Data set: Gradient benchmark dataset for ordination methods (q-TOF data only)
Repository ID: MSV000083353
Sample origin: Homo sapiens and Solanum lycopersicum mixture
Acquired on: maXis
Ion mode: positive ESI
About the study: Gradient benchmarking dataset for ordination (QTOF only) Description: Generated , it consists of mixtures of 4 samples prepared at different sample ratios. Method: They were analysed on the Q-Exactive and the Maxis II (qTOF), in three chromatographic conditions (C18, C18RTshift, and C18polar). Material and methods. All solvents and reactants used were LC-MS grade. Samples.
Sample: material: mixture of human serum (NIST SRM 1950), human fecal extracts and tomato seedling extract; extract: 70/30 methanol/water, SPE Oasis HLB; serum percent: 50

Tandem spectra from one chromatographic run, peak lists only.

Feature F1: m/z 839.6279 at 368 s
{[297.226,7], [315.235,33], [333.241,7], [377.264,21], [378.265,8], [411.287,8], [429.301,19], [447.311,100], [448.313,27], [487.338,17]}

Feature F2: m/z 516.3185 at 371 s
{[104.107,33], [121.101,3], [144.082,5], [146.983,28], [184.074,45], [311.257,28], [312.265,5], [447.185,3], [457.231,100], [458.242,17]}

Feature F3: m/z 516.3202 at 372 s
{[104.107,45], [146.984,25], [184.074,30], [216.982,4], [311.260,20], [312.260,7], [413.203,5], [457.232,100], [458.238,18], [459.241,5]}

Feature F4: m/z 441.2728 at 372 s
{[98.986,52], [121.103,5], [155.012,100], [173.025,10], [239.176,4], [243.136,4], [268.263,13], [299.189,4], [299.259,75], [300.263,24]}

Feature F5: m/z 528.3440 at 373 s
{[121.102,26], [161.135,44], [175.150,41], [177.129,38], [201.165,40], [215.182,32], [236.095,100], [321.257,29], [339.269,63], [492.315,52]}

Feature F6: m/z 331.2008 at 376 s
{[173.062,28], [191.109,38], [197.098,28], [215.109,100], [216.111,19], [225.127,39], [243.140,27], [267.176,40], [285.186,62], [286.190,20]}

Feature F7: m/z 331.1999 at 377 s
{[173.062,18], [191.107,24], [197.097,25], [215.108,100], [216.110,14], [225.128,27], [229.122,15], [243.139,22], [267.175,30], [285.186,48]}

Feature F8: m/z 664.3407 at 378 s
{[215.108,12], [267.174,31], [268.180,11], [285.186,100], [286.189,38], [303.196,17], [331.192,56], [332.194,28], [334.142,20], [337.237,16]}

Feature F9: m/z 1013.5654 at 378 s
{[353.172,100], [354.176,20], [371.183,12], [683.352,4]}

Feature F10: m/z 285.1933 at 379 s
{[145.065,15], [173.061,30], [183.084,16], [197.098,67], [200.084,36], [215.106,100], [216.112,15], [225.129,18], [243.139,17], [267.176,19]}

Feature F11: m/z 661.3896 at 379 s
{[215.107,12], [243.136,15], [267.177,26], [285.186,100], [286.187,23], [289.145,9], [303.195,9], [313.173,7], [331.190,59], [332.197,11]}

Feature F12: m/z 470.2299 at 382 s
{[163.039,20], [175.079,24], [178.048,18], [187.078,31], [189.090,25], [196.058,20], [201.094,28], [257.154,100], [258.155,21], [299.256,18]}

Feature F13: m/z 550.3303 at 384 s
{[184.074,22], [185.076,6], [397.274,7], [492.304,5], [493.315,5], [514.295,7], [515.286,5], [532.304,100], [533.307,35], [534.308,7]}

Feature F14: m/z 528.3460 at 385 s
{[135.118,14], [201.165,15], [215.181,25], [229.160,18], [236.093,40], [321.259,28], [339.269,58], [340.273,15], [492.312,100], [493.315,33]}

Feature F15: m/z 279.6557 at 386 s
{[104.107,30], [125.001,51], [154.943,12], [162.951,14], [172.952,18], [184.075,100], [190.963,36], [198.968,21], [216.981,37], [240.099,23]}

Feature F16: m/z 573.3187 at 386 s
{[98.985,3], [155.011,15], [239.238,3], [261.039,4], [313.274,100], [314.277,22], [315.279,3]}

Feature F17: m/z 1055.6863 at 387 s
{[339.269,8], [482.323,3], [492.312,100], [493.315,29], [494.319,6], [510.322,31], [511.323,8], [528.334,20], [529.335,6]}

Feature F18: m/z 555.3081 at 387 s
{[95.082,5], [98.986,12], [155.012,100], [156.011,5], [184.076,7], [239.238,4], [243.026,4], [313.274,26], [314.278,7], [393.243,3]}

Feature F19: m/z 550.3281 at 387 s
{[119.087,7], [176.036,9], [184.075,12], [189.168,6], [514.293,10], [530.280,5], [532.303,100], [533.306,46], [534.313,11], [548.293,34]}

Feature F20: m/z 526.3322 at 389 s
{[201.164,21], [211.149,24], [215.182,24], [229.163,22], [236.093,54], [321.258,22], [337.255,38], [339.270,59], [492.312,100], [493.311,23]}

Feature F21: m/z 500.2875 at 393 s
{[176.993,17], [195.002,17], [337.273,64], [338.284,10], [439.223,15], [457.233,100], [458.235,26], [459.235,7], [473.201,26], [474.191,8]}

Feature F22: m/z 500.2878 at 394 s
{[190.962,6], [195.003,28], [337.274,38], [338.275,7], [439.218,8], [457.232,100], [458.236,15], [459.237,7], [473.196,24], [474.191,7]}

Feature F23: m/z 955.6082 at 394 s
{[216.063,8], [337.278,100], [338.281,29], [417.239,8], [460.280,26], [461.290,9], [478.242,7], [478.292,68], [479.311,9], [622.033,14]}

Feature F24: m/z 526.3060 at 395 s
{[105.070,18], [107.087,20], [131.086,13], [169.104,14], [171.118,23], [354.277,29], [385.272,100], [386.278,24], [481.233,35], [482.236,21]}

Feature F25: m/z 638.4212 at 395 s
{[104.113,5], [109.103,8], [134.061,87], [135.065,10], [152.072,100], [153.072,10], [163.114,6], [205.161,4], [223.174,5], [602.024,10]}

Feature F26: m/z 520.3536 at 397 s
{[104.108,16], [125.001,6], [184.074,100], [185.078,5], [502.328,4]}

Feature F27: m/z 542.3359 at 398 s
{[104.108,28], [146.983,21], [184.074,10], [337.274,16], [338.277,4], [439.222,3], [483.248,100], [484.252,23], [485.254,4]}

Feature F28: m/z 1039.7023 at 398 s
{[104.108,10], [184.075,21], [502.329,5], [520.340,100], [521.343,26], [522.346,4]}

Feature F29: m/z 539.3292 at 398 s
{[104.108,40], [146.983,17], [184.075,6], [240.102,3], [337.206,7], [337.275,14], [473.198,9], [483.250,100], [484.254,6], [502.330,8]}

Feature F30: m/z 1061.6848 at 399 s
{[104.108,43], [184.074,19], [483.247,45], [484.251,10], [520.339,44], [521.343,11], [542.321,100], [543.324,29], [544.338,41], [545.342,9]}

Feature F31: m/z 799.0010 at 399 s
{[104.108,100], [184.074,16], [337.275,5], [483.245,33], [484.250,7], [502.335,12], [520.340,7], [542.321,24], [543.324,6], [558.287,5]}

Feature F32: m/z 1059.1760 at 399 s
{[104.108,58], [184.076,20], [483.250,46], [484.254,10], [502.332,4], [520.341,49], [534.356,6], [542.323,100], [543.326,21], [544.341,38]}

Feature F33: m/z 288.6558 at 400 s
{[91.055,20], [104.107,35], [125.002,50], [184.076,100], [188.927,24], [214.942,79], [233.924,21], [252.957,19], [256.003,56], [272.992,19]}

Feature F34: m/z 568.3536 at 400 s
{[104.108,27], [125.000,5], [146.982,7], [184.074,100], [185.078,6], [507.248,32], [508.251,9], [550.329,3]}

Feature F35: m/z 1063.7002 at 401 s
{[104.108,36], [184.074,66], [502.332,7], [520.339,97], [521.342,31], [522.346,7], [526.328,6], [542.320,10], [544.339,100], [545.344,26]}

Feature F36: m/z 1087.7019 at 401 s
{[104.108,28], [184.075,42], [507.245,7], [520.340,7], [526.329,6], [542.318,8], [544.339,100], [545.341,29], [546.346,5], [566.320,8]}

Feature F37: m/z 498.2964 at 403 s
{[95.087,6], [144.078,38], [155.012,21], [173.023,19], [184.075,29], [239.240,14], [313.273,100], [314.276,23], [326.276,16], [379.316,11]}

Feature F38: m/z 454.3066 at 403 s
{[98.984,7], [107.085,9], [109.101,7], [155.012,36], [163.150,7], [201.166,9], [257.250,19], [282.272,8], [313.273,100], [314.277,15]}

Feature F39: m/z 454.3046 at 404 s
{[95.086,4], [109.102,6], [123.115,5], [155.012,10], [239.240,6], [257.248,14], [258.252,5], [282.276,8], [313.273,100], [314.279,27]}

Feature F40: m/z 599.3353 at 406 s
{[98.985,8], [107.087,5], [135.115,5], [155.013,16], [173.023,7], [265.251,5], [335.076,5], [339.290,100], [340.296,28], [483.248,4]}

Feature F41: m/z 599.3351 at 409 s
{[98.985,4], [135.118,3], [155.012,12], [173.021,4], [261.037,4], [265.252,6], [335.079,3], [339.289,100], [340.293,19]}

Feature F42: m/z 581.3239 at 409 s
{[98.986,23], [121.104,15], [155.011,100], [184.071,28], [240.100,21], [247.242,11], [265.254,15], [313.203,13], [339.288,25], [340.299,16]}

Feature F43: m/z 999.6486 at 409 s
{[187.148,44], [191.181,30], [201.165,40], [203.181,31], [235.134,67], [435.290,28], [437.303,100], [438.306,31], [455.314,35], [481.296,38]}

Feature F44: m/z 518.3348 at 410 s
{[104.108,16], [124.999,6], [146.983,72], [184.075,100], [240.104,6], [257.249,6], [313.275,79], [314.278,16], [459.248,39], [460.247,9]}

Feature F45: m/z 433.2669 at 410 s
{[147.119,92], [157.102,46], [165.097,61], [184.071,39], [255.211,40], [331.229,75], [332.221,55], [373.237,100], [374.238,36], [413.303,32]}

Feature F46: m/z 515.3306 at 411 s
{[104.107,8], [146.984,72], [184.073,21], [216.977,9], [240.104,26], [257.247,16], [296.944,7], [313.274,100], [314.276,10], [459.247,41]}

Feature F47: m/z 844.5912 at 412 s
{[104.107,9], [146.983,38], [164.992,8], [184.072,8], [313.274,15], [459.248,80], [460.243,13], [518.320,100], [519.317,25], [520.323,7]}

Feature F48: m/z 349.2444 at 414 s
{[98.975,100], [108.076,53], [109.102,61], [134.997,44], [153.008,74], [164.078,61], [175.030,50], [287.171,48], [289.213,87], [305.179,98]}

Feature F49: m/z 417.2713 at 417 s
{[95.087,25], [125.023,34], [175.118,20], [225.161,24], [254.108,24], [281.129,19], [315.227,100], [316.231,28], [339.228,28], [357.236,36]}

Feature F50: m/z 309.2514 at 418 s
{[81.070,25], [91.056,62], [93.070,40], [95.086,100], [105.071,38], [107.085,56], [109.102,33], [119.086,15], [121.103,36], [135.117,21]}

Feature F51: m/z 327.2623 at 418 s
{[79.055,14], [81.071,20], [91.056,46], [93.071,44], [95.087,100], [105.071,34], [107.086,43], [109.102,39], [121.103,24], [135.118,12]}

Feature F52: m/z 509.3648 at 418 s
{[98.976,37], [177.009,19], [192.113,53], [305.177,30], [307.159,100], [323.188,37], [325.170,55], [347.190,34], [365.200,51], [425.220,43]}

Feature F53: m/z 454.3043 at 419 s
{[155.012,4], [282.280,16], [283.284,4], [313.273,100], [314.277,18]}

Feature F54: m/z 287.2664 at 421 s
{[81.070,18], [91.056,25], [93.071,36], [95.086,100], [96.090,23], [107.087,36], [109.102,45], [121.102,48], [123.122,15], [135.118,33]}

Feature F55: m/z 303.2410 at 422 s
{[91.055,61], [105.071,24], [107.087,21], [119.086,18], [121.101,26], [133.104,27], [147.118,14], [173.135,19], [189.166,26], [212.238,100]}

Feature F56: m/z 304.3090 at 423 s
{[91.054,87], [92.058,7], [105.069,16], [109.099,5], [149.096,7], [173.132,5], [187.148,5], [212.238,100], [213.245,13], [229.191,5]}

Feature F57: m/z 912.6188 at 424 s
{[104.108,41], [184.074,4], [459.248,71], [460.250,15], [496.339,8], [518.237,3], [518.321,100], [519.327,23], [520.325,5]}

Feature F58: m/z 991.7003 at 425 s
{[104.108,9], [184.074,21], [478.329,5], [496.339,100], [497.343,26], [498.346,4]}

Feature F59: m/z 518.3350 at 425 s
{[104.108,30], [146.983,21], [184.075,4], [313.274,24], [314.279,5], [415.223,3], [459.248,100], [460.252,21], [461.254,3], [478.329,4]}

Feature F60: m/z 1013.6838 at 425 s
{[104.108,33], [459.248,35], [460.252,8], [496.341,5], [510.356,3], [518.321,100], [519.326,23], [520.329,5]}

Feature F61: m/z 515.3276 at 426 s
{[86.097,4], [104.108,47], [146.983,18], [184.075,6], [216.980,7], [313.274,32], [459.249,100], [460.252,7], [478.329,11], [479.333,4]}

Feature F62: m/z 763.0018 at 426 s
{[104.108,100], [105.110,7], [184.075,25], [240.100,6], [313.273,13], [459.249,36], [460.254,7], [478.327,19], [496.342,14], [518.322,32]}

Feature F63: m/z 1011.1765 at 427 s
{[104.108,38], [459.248,41], [460.252,7], [496.340,8], [510.356,4], [518.321,100], [519.324,16]}

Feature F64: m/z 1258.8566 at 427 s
{[104.108,100], [184.076,15], [459.248,19], [478.333,12], [496.337,73], [497.345,14], [510.352,14], [518.321,82], [519.321,17], [1013.657,12]}

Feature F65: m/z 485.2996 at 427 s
{[98.984,10], [155.011,13], [173.023,7], [184.074,3], [239.238,3], [257.251,4], [313.275,100], [314.277,25]}

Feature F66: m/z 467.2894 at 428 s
{[147.117,8], [149.097,100], [150.100,9], [155.012,25], [175.114,16], [184.079,11], [189.130,87], [190.131,10], [203.150,13], [313.274,26]}

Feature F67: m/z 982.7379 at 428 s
{[104.109,27], [184.075,49], [459.248,21], [460.249,5], [478.333,7], [496.341,100], [497.344,25], [498.343,9], [518.321,56], [519.325,12]}

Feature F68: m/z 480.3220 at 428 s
{[93.072,5], [109.102,9], [135.119,7], [165.091,43], [184.076,6], [247.243,8], [265.252,10], [308.294,8], [339.290,100], [340.293,22]}

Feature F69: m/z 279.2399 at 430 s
{[81.071,21], [93.071,27], [95.086,100], [107.087,28], [109.102,37], [121.103,20], [123.119,15], [131.086,25], [135.117,18], [145.101,23]}

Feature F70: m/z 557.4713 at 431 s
{[105.072,96], [161.133,85], [175.148,100], [185.131,70], [201.167,59], [247.168,64], [303.233,62], [317.245,66], [331.264,71], [521.438,64]}

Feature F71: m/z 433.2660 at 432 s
{[106.052,36], [116.035,31], [145.063,100], [165.090,52], [234.230,19], [280.265,41], [295.151,36], [331.224,77], [355.224,37], [373.236,27]}

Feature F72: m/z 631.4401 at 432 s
{[231.037,4], [317.176,24], [319.225,7], [333.243,6], [335.189,100], [336.189,15], [337.197,4], [353.199,75], [354.204,17], [355.207,5]}

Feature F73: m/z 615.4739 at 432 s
{[140.071,5], [165.093,5], [301.215,30], [317.174,4], [317.218,5], [319.225,100], [320.230,20], [335.186,21], [339.288,5], [353.203,24]}

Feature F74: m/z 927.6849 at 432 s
{[184.075,15], [317.184,19], [335.189,100], [336.190,19], [353.203,85], [354.200,22], [371.215,15], [496.337,20], [595.406,40], [613.409,14]}

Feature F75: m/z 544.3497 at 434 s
{[104.107,12], [125.000,7], [146.983,47], [184.074,100], [185.077,5], [258.109,4], [339.290,34], [340.292,7], [485.265,24], [486.266,6]}

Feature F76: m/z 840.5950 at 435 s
{[146.983,35], [164.998,3], [184.073,4], [339.292,24], [485.263,82], [486.263,13], [487.280,3], [544.338,100], [545.339,33], [546.346,5]}

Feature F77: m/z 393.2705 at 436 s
{[121.111,79], [177.122,99], [187.006,81], [203.020,89], [213.926,84], [218.029,89], [291.961,79], [335.186,100], [355.959,94], [373.332,87]}

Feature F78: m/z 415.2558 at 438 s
{[109.103,10], [135.117,11], [145.103,12], [147.119,19], [161.098,11], [313.170,11], [313.214,100], [314.219,16], [337.209,18], [379.298,10]}

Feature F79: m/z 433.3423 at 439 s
{[119.089,15], [123.084,24], [159.119,14], [175.149,17], [189.165,30], [283.245,55], [289.217,100], [290.221,19], [301.252,28], [302.255,15]}

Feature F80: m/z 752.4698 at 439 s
{[162.023,15], [165.093,26], [179.049,60], [233.060,30], [234.063,4], [291.063,4], [308.092,100], [309.096,13], [310.088,4], [427.356,8]}

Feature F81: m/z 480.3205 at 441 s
{[135.116,4], [155.014,4], [165.092,24], [205.126,3], [265.251,4], [308.294,22], [309.297,4], [339.289,100], [340.293,25]}

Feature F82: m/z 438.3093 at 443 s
{[155.010,6], [266.284,100], [267.287,17], [284.295,22], [285.304,5], [364.255,4], [420.290,4]}

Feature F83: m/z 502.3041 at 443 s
{[195.005,17], [337.272,37], [339.287,42], [340.290,13], [379.282,14], [459.250,100], [460.252,29], [475.211,18], [500.349,12], [502.297,14]}

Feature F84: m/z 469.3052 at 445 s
{[98.985,31], [121.103,5], [147.117,5], [155.012,100], [173.020,7], [177.164,5], [189.164,9], [193.158,9], [205.163,5], [229.049,11]}

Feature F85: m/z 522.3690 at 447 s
{[104.108,15], [125.001,5], [184.074,100], [185.077,5], [339.289,3], [504.344,4]}

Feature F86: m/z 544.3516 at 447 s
{[104.108,32], [146.983,20], [184.074,13], [339.289,21], [340.294,5], [441.239,3], [485.264,100], [486.268,23], [487.268,3], [504.346,3]}

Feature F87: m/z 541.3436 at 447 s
{[104.108,46], [144.081,8], [146.983,19], [184.076,6], [216.980,5], [339.290,25], [475.211,8], [485.263,100], [486.266,6], [504.342,12]}

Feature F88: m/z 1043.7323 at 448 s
{[104.108,10], [184.074,22], [504.344,5], [522.355,100], [523.358,25], [524.361,4]}

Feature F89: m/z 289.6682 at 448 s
{[104.108,38], [125.001,29], [184.073,89], [188.927,24], [214.941,89], [231.929,29], [240.101,37], [256.004,100], [270.968,24], [272.991,36]}

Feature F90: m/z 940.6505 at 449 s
{[104.108,24], [184.075,8], [485.264,55], [486.269,12], [522.355,20], [523.357,4], [544.337,100], [545.341,30], [546.345,5]}

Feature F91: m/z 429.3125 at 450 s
{[149.095,28], [165.130,24], [181.123,24], [229.158,25], [267.172,43], [285.184,32], [315.232,24], [393.277,51], [411.288,100], [412.295,24]}

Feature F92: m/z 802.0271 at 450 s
{[104.109,100], [184.075,28], [339.288,13], [419.276,20], [485.266,30], [504.335,17], [505.336,11], [522.361,27], [523.365,12], [544.338,14]}

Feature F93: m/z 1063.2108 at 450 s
{[104.108,100], [105.111,12], [155.071,9], [184.076,18], [485.261,45], [486.260,8], [522.356,38], [523.359,12], [544.337,73], [545.340,12]}

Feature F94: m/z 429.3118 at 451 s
{[173.097,25], [185.132,27], [199.149,20], [229.160,36], [267.175,46], [285.187,27], [315.233,29], [393.278,40], [411.290,100], [412.293,25]}

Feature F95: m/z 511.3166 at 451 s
{[98.985,10], [125.001,4], [135.118,5], [155.012,12], [173.021,8], [184.074,58], [247.242,3], [265.252,4], [339.290,100], [340.294,23]}

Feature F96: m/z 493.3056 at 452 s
{[104.107,14], [155.011,27], [165.090,11], [184.074,100], [195.004,9], [265.249,11], [339.291,35], [340.293,10], [451.278,13], [469.295,11]}

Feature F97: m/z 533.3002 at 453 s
{[176.992,50], [195.005,100], [197.166,17], [269.042,18], [339.289,48], [340.291,16], [356.296,47], [441.239,16], [459.245,13], [514.438,21]}

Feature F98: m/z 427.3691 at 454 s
{[107.086,49], [111.081,100], [133.103,40], [147.118,41], [149.134,41], [161.132,75], [175.151,64], [189.165,55], [393.280,49], [411.287,72]}

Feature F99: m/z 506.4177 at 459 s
{[104.107,100], [105.108,5], [132.104,15], [184.076,46], [208.066,3], [213.047,3], [258.104,3]}

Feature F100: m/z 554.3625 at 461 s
{[126.023,17], [135.119,9], [151.077,100], [152.083,9], [175.111,8], [177.096,12], [189.129,17], [191.108,48], [205.124,22], [411.324,8]}
